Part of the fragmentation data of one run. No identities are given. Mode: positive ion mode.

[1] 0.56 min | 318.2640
         质荷比       相对强度 %
-------------------------
     84.0444          6.1
     90.9767        100.0
    126.0553          5.6
    204.9574         24.4

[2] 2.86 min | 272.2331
         质荷比       相对强度 %
-------------------------
    100.1120         54.9
    209.1649         26.7
    227.1755        100.0

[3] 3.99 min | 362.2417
         质荷比       相对强度 %
-------------------------
     83.0493          2.2
     85.0285          3.8
     99.0441          6.5
    109.0648          2.2
    111.0443          2.2
    113.0595          2.0
    120.0807          2.3
    123.0806          2.0
    144.0659          2.6
    151.0754          2.1
    177.0905          2.5
    179.0706          2.2
    207.1143          6.5
    221.0816          2.4
    230.1538          2.5
    235.0949          2.5
    239.0915          2.1
    249.0753          3.3
    253.1068          2.7
    263.0925          2.8
    263.1245          2.6
    267.0869          3.5
    281.1019          5.2
    281.1378          2.1
    291.1233          2.0
    295.1161          2.2
    299.1115          4.8
    309.0970          3.1
    309.1325          4.0
    327.1072          5.3
    327.1426          3.2
    330.1421          2.7
    344.1500          4.1
    344.1911          5.4
    345.1461          3.0
    362.2392        100.0

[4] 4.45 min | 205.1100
         质荷比       相对强度 %
-------------------------
     87.0442        100.0
    101.0598         93.1
    105.0547          6.4
    119.0703         48.2

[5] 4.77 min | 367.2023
         质荷比       相对强度 %
-------------------------
    157.1012         42.0
    159.0806         36.7
    164.0707         71.4
    171.1170         31.2
    173.0961         47.0
    187.1115         42.2
    197.0962         32.4
    199.1117         37.7
    201.0913         53.9
    203.1064         40.8
    213.1279         32.9
    215.1064         62.3
    227.1067         30.9
    229.0858         39.0
    229.1221         55.6
    243.1018         57.9
    243.1377         38.6
    257.1160         57.6
    261.1101         39.8
    271.0975         55.9
    271.1298         41.2
    275.1295         46.4
    285.1128         36.6
    289.1083         55.1
    289.1454         30.8
    303.1259         73.1
    307.1221         46.0
    317.1074         34.2
    321.1352         52.3
    331.1170         50.4
    331.1573         42.3
    335.1210         81.0
    335.1611        100.0
    349.1288         83.2
    349.1730         49.4
    350.1636         35.2

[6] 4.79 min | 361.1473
         质荷比       相对强度 %
-------------------------
     93.0695          2.8
     95.0492          2.9
     99.0438          2.5
    105.0695          2.1
    107.0850          2.1
    109.0645          2.8
    116.0704          2.1
    123.0801          2.2
    125.0594          2.3
    129.0183          4.5
    147.0799          2.3
    151.0751          2.1
    157.1006          2.6
    159.0800          2.2
    163.0745          2.4
    173.0952          2.6
    185.0797          2.6
    185.0959          2.2
    205.0848          2.1
    211.1112          2.1
    213.0902          3.2
    241.1211          2.5
    269.1176          2.4
    269.1526          2.3
    287.1341          2.6
    297.1504          3.9
    301.1136          2.2
    315.1243          2.5
    315.1614          3.0
    325.1425          2.6
    326.1303          3.8
    329.1111          3.1
    329.1471          4.9
    343.1207          2.5
    343.1596          6.9
    361.1434        100.0

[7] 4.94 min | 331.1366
         质荷比       相对强度 %
-------------------------
     79.0544          2.4
     81.0701          5.7
     83.0492          2.2
     93.0700          5.3
     95.0493          4.1
     95.0855          4.4
    105.0702          3.4
    107.0856          4.5
    109.0651          3.4
    119.0853          2.3
    121.0648          3.7
    121.1014          3.4
    123.1170          3.2
    128.0707          5.4
    130.0861          3.4
    131.0857          2.8
    135.0806          5.0
    145.1010          2.3
    153.0913          2.3
    157.1007          2.7
    162.1280          3.2
    163.0755          3.3
    165.0911          2.6
    171.1169          2.2
    173.1328          4.2
    189.0916          2.3
    235.0958          2.4
    239.1432          2.5
    257.1263          2.9
    285.0874          2.5
    299.1023          2.4
    299.1378          2.7
    299.1735          3.2
    313.1483          2.2
    313.1891          3.3
    331.1354        100.0

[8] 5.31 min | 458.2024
         质荷比       相对强度 %
-------------------------
     89.0599         48.7
    104.1071         48.7
    113.0598         96.8
    117.0546        100.0
    173.0959         37.7
    184.0737         59.2
    229.1225         34.3
    243.1015         39.7
    257.1172         37.5
    271.0978         33.5
    285.1125         51.1
    299.1279         61.8
    303.1223         45.2
    313.1070         38.3
    317.1025         45.6
    317.1389         46.2
    327.1229         43.0
    331.1176         43.3
    345.1335         80.3
    349.1283         33.3
    359.1493         55.1
    363.1064         33.3
    363.1448         80.4
    373.1289         63.9
    377.1153         43.0
    377.1631         68.0
    381.1585         39.8
    391.1407         83.9
    395.1262         36.3
    395.1788         36.2
    405.1528         97.7
    409.1542         58.1
    423.1219         33.2
    423.1706         98.5
    441.1823         41.0
    447.3479         41.9

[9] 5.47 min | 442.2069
         质荷比       相对强度 %
-------------------------
    104.1070         35.6
    125.0599         36.7
    184.0732         49.4
    227.1067         40.6
    241.1227         39.3
    269.1171         33.7
    273.1124         37.3
    283.1324         32.8
    287.0913         34.3
    287.1277         41.4
    301.1070         40.8
    301.1430         47.4
    311.1270         41.6
    315.1225         45.5
    319.1178         38.5
    329.1013         35.8
    329.1383         75.6
    333.1330         35.6
    343.1536         52.9
    347.1122         60.1
    347.1496         53.3
    357.1332         49.3
    361.1270         48.6
    361.1650         66.5
    371.1494         31.1
    375.1009         36.9
    375.1478         51.3
    379.1363         57.8
    379.1815         34.0
    389.1620         76.5
    393.1091         46.0
    393.1621         52.0
    407.1314         59.7
    407.1765        100.0
    425.1417         49.6
    425.1831         39.6

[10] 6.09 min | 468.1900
         质荷比       相对强度 %
-------------------------
     99.0444         58.9
    163.0757         36.3
    181.0707         62.7
    223.1134         36.7
    227.1079         37.5
    241.1223         39.4
    253.1223         38.5
    295.1330         41.6
    299.1276         35.9
    309.1488         41.2
    313.1440         46.9
    327.1270         44.4
    327.1594         40.8
    337.1430         43.0
    341.1430         40.0
    341.1688         37.5
    355.1168         40.5
    355.1546         51.5
    359.1517         40.1
    369.1708         50.2
    373.1260         51.3
    373.1676         61.8
    383.1500         46.6
    387.1386         36.8
    387.1856         54.9
    391.1335         37.9
    401.1232         42.7
    401.1674         50.2
    405.1472         47.1
    415.1792         82.9
    419.1234         50.2
    419.1734         51.0
    433.1446         64.8
    433.1960        100.0
    447.3475         66.4
    451.2089         57.5

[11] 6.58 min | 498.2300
         质荷比       相对强度 %
-------------------------
     99.0442         44.8
    109.0651         44.5
    117.0550         46.9
    123.0805         42.3
    189.0916         40.8
    241.1235         46.3
    265.1217         48.1
    283.1321         40.7
    287.1277         45.9
    297.1117         41.5
    299.1273         43.4
    311.1277         42.9
    325.1439         64.5
    339.1600         43.0
    343.1173         55.5
    343.1575         46.0
    353.1388         44.0
    357.1357         56.4
    357.1678         50.0
    371.1489         65.3
    385.1203         43.0
    385.1670         91.5
    389.1627         44.9
    403.1293         59.9
    403.1832         72.2
    413.1583         68.7
    417.1984         47.2
    431.1748         80.6
    435.1657         41.9
    445.1867         86.4
    447.3487         48.4
    449.1411         49.7
    449.1823         61.6
    463.1530         49.5
    463.2079        100.0
    481.2086         41.7

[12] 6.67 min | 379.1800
         质荷比       相对强度 %
-------------------------
    107.0856         19.5
    109.0647         17.9
    133.1013         17.8
    143.0856         18.6
    157.1016         21.8
    171.1167         22.8
    173.0964         26.7
    195.1172         17.0
    199.1119         22.9
    201.0913         17.8
    213.0923         18.7
    213.1275         27.2
    215.1071         18.1
    217.1225         17.9
    227.1071         24.7
    229.1220         17.4
    231.1381         17.2
    241.1228         33.9
    245.1173         20.2
    255.1377         26.9
    259.1331         24.3
    269.1173         23.2
    273.1145         23.3
    273.1454         22.7
    283.1328         35.6
    287.1287         22.3
    297.1481         18.2
    301.1433         43.4
    315.1594         30.9
    319.1543         17.2
    329.1387         26.9
    333.1697         23.8
    343.1543         27.4
    347.1512         29.0
    361.1653         48.5
    379.1745        100.0

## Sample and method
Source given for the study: environmental samples
MS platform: Q Exactive
Material: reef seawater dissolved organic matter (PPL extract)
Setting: coral reef, Moorea
Extract: solid-phase extraction (PPL)
Dataset: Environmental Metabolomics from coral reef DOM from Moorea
